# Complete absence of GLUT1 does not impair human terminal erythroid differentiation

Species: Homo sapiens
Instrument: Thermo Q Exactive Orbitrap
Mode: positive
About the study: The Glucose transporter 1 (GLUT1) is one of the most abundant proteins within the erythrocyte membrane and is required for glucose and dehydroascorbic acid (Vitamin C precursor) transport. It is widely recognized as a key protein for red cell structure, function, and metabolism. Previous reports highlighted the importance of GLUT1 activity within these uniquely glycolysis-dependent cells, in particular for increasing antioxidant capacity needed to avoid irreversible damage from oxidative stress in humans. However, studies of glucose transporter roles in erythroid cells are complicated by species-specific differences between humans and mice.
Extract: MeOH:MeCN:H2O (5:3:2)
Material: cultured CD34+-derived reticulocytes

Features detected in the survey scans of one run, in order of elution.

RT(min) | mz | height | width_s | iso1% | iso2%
1.51 | 98.9562 | 1.3e4 | 38 | - | -
1.51 | 159.9649 | 1.2e4 | 42 | - | -
1.51 | 217.9599 | 1.2e4 | 31 | - | -
1.51 | 684.2024 | 9.4e3 | 21 | - | -
1.51 | 133.1013 | 8.5e3 | 6 | - | -
1.51 | 213.1847 | 7.5e3 | 8 | - | -
1.51 | 246.1447 | 7.4e3 | 5 | - | -
1.51 | 411.0930 | 6.7e3 | 3 | - | -
1.52 | 83.0223 | 1.0e4 | 24 | - | -
1.53 | 138.9860 | 2.9e4 | 41 | - | -
1.53 | 141.9791 | 2.2e4 | 42 | - | -
1.53 | 130.1228 | 1.1e4 | 44 | - | -
1.53 | 201.1093 | 8.8e3 | 12 | - | -
1.53 | 555.1757 | 7.6e3 | 8 | - | -
1.53 | 611.1849 | 6.7e3 | 3 | - | -
1.54 | 140.9820 | 2.2e4 | 41 | - | -
1.54 | 269.2836 | 7.5e3 | 6 | - | -
1.55 | 173.1172 | 8.4e3 | 7 | - | -
1.55 | 118.0656 | 7.0e3 | 3 | - | -
1.56 | 156.0421 | 1.4e4 | 30 | - | -
1.57 | 99.0142 | 3.8e4 | 7 | - | -
1.57 | 167.0554 | 2.7e4 | 55 | - | -
1.57 | 164.9205 | 2.6e4 | 17 | - | -
1.57 | 149.9528 | 1.5e4 | 19 | - | -
1.57 | 205.0859 | 1.4e4 | 44 | - | -
1.57 | 520.1388 | 9.7e3 | 7 | - | -
1.57 | 299.0789 | 9.6e3 | 39 | - | -
1.57 | 703.2136 | 8.9e3 | 10 | - | -
1.57 | 392.2872 | 4.0e4 | 64 | - | -
1.57 | 445.1196 | 3.4e4 | 62 | - | -
1.57 | 606.9194 | 2.4e4 | 19 | - | -
1.57 | 536.1650 | 1.9e4 | 55 | - | -
1.57 | 142.9386 | 1.8e4 | 17 | - | -
1.57 | 301.4738 | 1.4e4 | 36 | - | -
1.57 | 137.1325 | 1.2e4 | 53 | - | -
1.57 | 195.0999 | 1.2e4 | 41 | - | -
1.57 | 151.1480 | 7.9e3 | 14 | - | -
1.57 | 134.0448 | 7.4e3 | 6 | - | -
1.57 | 629.1945 | 6.9e3 | 11 | - | -
1.58 | 275.1063 | 6.8e4 | 66 | - | -
1.58 | 255.2316 | 2.8e4 | 60 | - | -
1.58 | 223.1157 | 2.7e4 | 57 | - | -
1.58 | 463.1301 | 2.4e4 | 56 | 40 | -
1.58 | 554.1755 | 1.7e4 | 31 | - | -
1.58 | 132.0768 | 1.2e4 | 8 | - | -
1.58 | 208.9437 | 1.2e4 | 36 | - | -
1.58 | 227.2004 | 1.2e4 | 49 | - | -
1.58 | 578.9246 | 1.1e4 | 21 | - | -
1.58 | 241.2160 | 1.1e4 | 41 | - | -
1.58 | 128.9712 | 1.1e4 | 39 | - | -
1.58 | 759.2214 | 9.7e3 | 14 | - | -
1.58 | 371.6429 | 9.7e3 | 5 | - | -
1.58 | 97.9919 | 7.9e3 | 19 | - | -
1.58 | 221.1536 | 7.3e3 | 5 | - | -
1.59 | 223.0635 | 1.3e5 | 67 | - | -
1.59 | 372.1008 | 3.3e4 | 62 | - | -
1.59 | 355.0695 | 2.5e4 | 60 | - | -
1.59 | 289.9658 | 2.3e4 | 24 | - | -
1.59 | 200.0786 | 1.1e4 | 41 | - | -
1.59 | 269.2108 | 9.2e3 | 10 | - | -
1.59 | 181.0830 | 8.6e3 | 11 | - | -
1.59 | 146.9802 | 8.2e3 | 8 | - | -
1.59 | 183.1379 | 7.8e3 | 6 | - | -
1.59 | 119.0857 | 6.9e3 | 4 | - | -
1.60 | 130.9665 | 1.3e5 | 52 | - | -
1.60 | 274.0939 | 1.1e4 | 44 | - | -
1.60 | 213.9225 | 1.0e4 | 35 | - | -
1.60 | 195.1019 | 7.9e3 | 9 | - | -
1.60 | 150.0445 | 7.9e3 | 10 | - | -
1.60 | 85.0516 | 7.8e3 | 5 | - | -
1.61 | 595.1357 | 1.4e4 | 51 | - | -
1.61 | 333.5693 | 9.1e3 | 3 | - | -
1.62 | 391.2838 | 1.4e5 | 69 | - | -
1.62 | 158.1540 | 5.8e4 | 8 | - | -
1.62 | 266.9663 | 5.2e4 | 36 | - | -
1.62 | 200.9723 | 4.9e4 | 65 | - | -
1.62 | 142.1106 | 3.7e4 | 61 | - | -
1.62 | 114.9718 | 2.9e4 | 55 | - | -
1.62 | 156.9660 | 2.7e4 | 48 | - | -
1.62 | 171.9929 | 2.6e4 | 51 | - | -
1.62 | 236.9384 | 2.4e4 | 36 | - | -
1.62 | 163.9402 | 2.4e4 | 48 | - | -
1.62 | 225.1312 | 2.2e4 | 12 | - | -
1.62 | 238.1072 | 2.0e4 | 8 | - | -
1.62 | 142.9593 | 1.5e4 | 50 | - | -
1.62 | 182.1176 | 1.5e4 | 10 | - | -
1.62 | 126.9556 | 1.2e4 | 41 | - | -
1.62 | 177.0645 | 1.0e4 | 10 | - | -
1.62 | 157.9738 | 8.6e3 | 8 | - | -
1.63 | 176.9718 | 3.1e4 | 43 | - | -
1.63 | 177.1121 | 2.9e4 | 13 | - | -
1.63 | 233.0784 | 1.8e4 | 10 | - | -
1.63 | 145.9297 | 1.3e4 | 45 | - | -
1.63 | 288.9481 | 1.2e4 | 36 | - | -
1.63 | 152.0473 | 9.2e3 | 11 | - | -
1.63 | 215.0162 | 8.7e3 | 3 | - | -
1.63 | 82.9456 | 8.5e3 | 15 | - | -
1.63 | 611.1846 | 7.7e3 | 4 | - | -
1.64 | 240.1803 | 1.2e5 | 8 | 12 | -
1.64 | 212.1491 | 1.9e4 | 10 | - | -
1.64 | 399.3466 | 1.3e4 | 52 | - | -
1.64 | 186.9562 | 1.1e5 | 48 | - | -
1.64 | 102.1282 | 6.2e4 | 6 | - | -
1.64 | 161.9695 | 1.9e4 | 48 | - | -
1.64 | 166.1226 | 1.7e4 | 2 | - | -
1.64 | 88.1128 | 1.5e4 | 7 | - | -
1.64 | 97.1017 | 1.5e4 | 56 | - | -
1.64 | 107.0496 | 1.5e4 | 56 | - | -
1.64 | 220.1179 | 1.3e4 | 15 | - | -
1.64 | 322.0767 | 1.2e4 | 5 | - | -
1.64 | 91.0579 | 1.1e4 | 7 | - | -
1.64 | 133.1013 | 8.3e3 | 5 | - | -
1.64 | 117.9801 | 8.1e3 | 5 | - | -
1.65 | 87.0047 | 2.1e5 | 54 | - | -
1.65 | 206.1387 | 1.6e5 | 3 | - | -
1.65 | 210.1124 | 8.7e4 | 3 | - | -
1.65 | 228.1205 | 4.4e4 | 2 | - | -
1.65 | 233.1494 | 4.3e4 | 2 | - | -
1.65 | 472.2400 | 3.2e4 | 3 | - | -
1.65 | 234.0972 | 2.9e4 | 4 | - | -
1.65 | 135.9454 | 2.5e4 | 48 | - | -
1.65 | 117.9351 | 2.2e4 | 49 | - | -
1.65 | 118.9677 | 1.6e4 | 8 | - | -
1.65 | 140.1070 | 1.2e4 | 2 | - | -
1.66 | 178.1226 | 2.5e5 | 3 | - | -
1.66 | 247.1664 | 2.3e5 | 2 | - | -
1.66 | 468.1644 | 9.6e4 | 2 | - | -
1.66 | 173.0783 | 8.0e4 | 3 | - | -
1.66 | 132.1020 | 4.3e4 | 5 | - | -
1.66 | 187.0940 | 3.8e4 | 3 | - | -
1.66 | 116.1437 | 2.9e4 | 2 | - | -
1.67 | 232.1543 | 1.9e5 | 2 | - | -
1.67 | 230.1400 | 8.2e4 | 3 | - | -
1.67 | 438.1540 | 6.2e4 | 2 | - | -
1.67 | 236.1280 | 4.2e4 | 3 | - | -
1.67 | 208.1332 | 3.4e4 | 3 | - | -
1.67 | 165.1133 | 2.2e4 | 3 | - | -
1.68 | 201.1096 | 2.5e5 | 3 | - | -
1.68 | 447.1542 | 2.3e5 | 2 | - | -
1.68 | 82.5378 | 1.7e5 | 55 | - | -
1.68 | 406.1641 | 9.3e4 | 2 | - | -
1.68 | 122.0967 | 8.5e4 | 2 | - | -
1.68 | 302.1960 | 6.7e4 | 2 | - | -
1.68 | 97.5149 | 5.0e4 | 63 | - | -
1.68 | 162.0761 | 5.0e4 | 5 | - | -
1.68 | 120.0811 | 3.8e4 | 2 | - | -
1.68 | 175.0966 | 3.7e4 | 4 | - | -
1.68 | 263.1389 | 2.6e4 | 4 | - | -
1.68 | 86.5063 | 1.6e4 | 5 | - | -
1.69 | 298.0968 | 1.5e5 | 1 | - | -
1.69 | 247.1288 | 8.7e4 | 2 | - | -
1.69 | 200.0918 | 8.2e4 | 2 | - | -
1.69 | 170.0812 | 8.1e4 | 2 | - | -
1.69 | 131.9743 | 7.9e4 | 55 | - | -
1.69 | 157.0835 | 6.5e4 | 2 | - | -
1.69 | 445.1385 | 5.9e4 | 2 | - | -
1.69 | 99.0143 | 5.2e4 | 6 | - | -
1.69 | 166.0864 | 4.2e4 | 4 | - | -
1.69 | 229.1546 | 3.1e4 | 2 | - | -
1.69 | 138.0914 | 3.1e4 | 3 | - | -
1.69 | 151.0353 | 3.0e4 | 63 | - | -
1.69 | 250.1436 | 2.7e4 | 2 | - | -
1.69 | 199.9878 | 2.2e4 | 14 | - | -
1.69 | 432.1797 | 2.4e5 | 2 | - | -
1.69 | 367.1500 | 2.1e5 | 1 | - | -
1.69 | 116.0710 | 2.0e5 | 6 | - | -
1.69 | 308.0909 | 2.0e5 | 2 | - | -
1.69 | 177.1122 | 1.6e5 | 2 | - | -
1.69 | 84.0815 | 1.2e5 | 59 | - | -
1.69 | 176.0740 | 1.1e5 | 1 | - | -
1.69 | 89.0604 | 9.9e4 | 2 | - | -
1.69 | 184.0580 | 9.2e4 | 3 | - | -
1.69 | 127.1120 | 7.9e4 | 3 | - | -
1.69 | 151.0966 | 7.7e4 | 3 | - | -
1.69 | 111.0445 | 7.5e4 | 3 | - | -
1.69 | 450.1902 | 6.9e4 | 2 | - | -
1.69 | 452.2060 | 6.0e4 | 3 | - | -
1.69 | 438.1903 | 5.3e4 | 2 | - | -
1.69 | 69.0456 | 3.8e4 | 63 | - | -
1.69 | 97.9693 | 3.4e4 | 55 | - | -
1.69 | 86.0972 | 2.7e4 | 4 | - | -
1.69 | 150.1278 | 2.6e4 | 3 | - | -
1.70 | 408.1798 | 2.7e5 | 1 | - | -
1.70 | 209.1384 | 2.4e5 | 2 | - | -
1.70 | 183.1019 | 1.8e5 | 2 | - | -
1.70 | 231.1703 | 1.6e5 | 2 | - | -
1.70 | 77.9996 | 1.2e5 | 9 | - | -
1.70 | 100.0762 | 8.7e4 | 65 | - | -
1.70 | 157.0862 | 7.8e4 | 2 | - | -
1.70 | 227.0888 | 7.5e4 | 2 | - | -
1.70 | 152.0707 | 6.1e4 | 4 | - | -
1.70 | 197.0782 | 5.9e4 | 2 | - | -
1.70 | 111.9687 | 5.7e4 | 64 | - | -
1.70 | 229.0880 | 3.2e4 | 4 | - | -
1.70 | 113.0965 | 3.0e4 | 3 | - | -
1.70 | 126.9677 | 2.9e4 | 5 | - | -
1.70 | 93.0705 | 2.3e4 | 9 | - | -
1.70 | 165.9828 | 1.9e4 | 54 | - | -
1.71 | 349.1832 | 2.6e5 | 1 | - | -
1.71 | 99.0810 | 2.3e5 | 2 | - | -
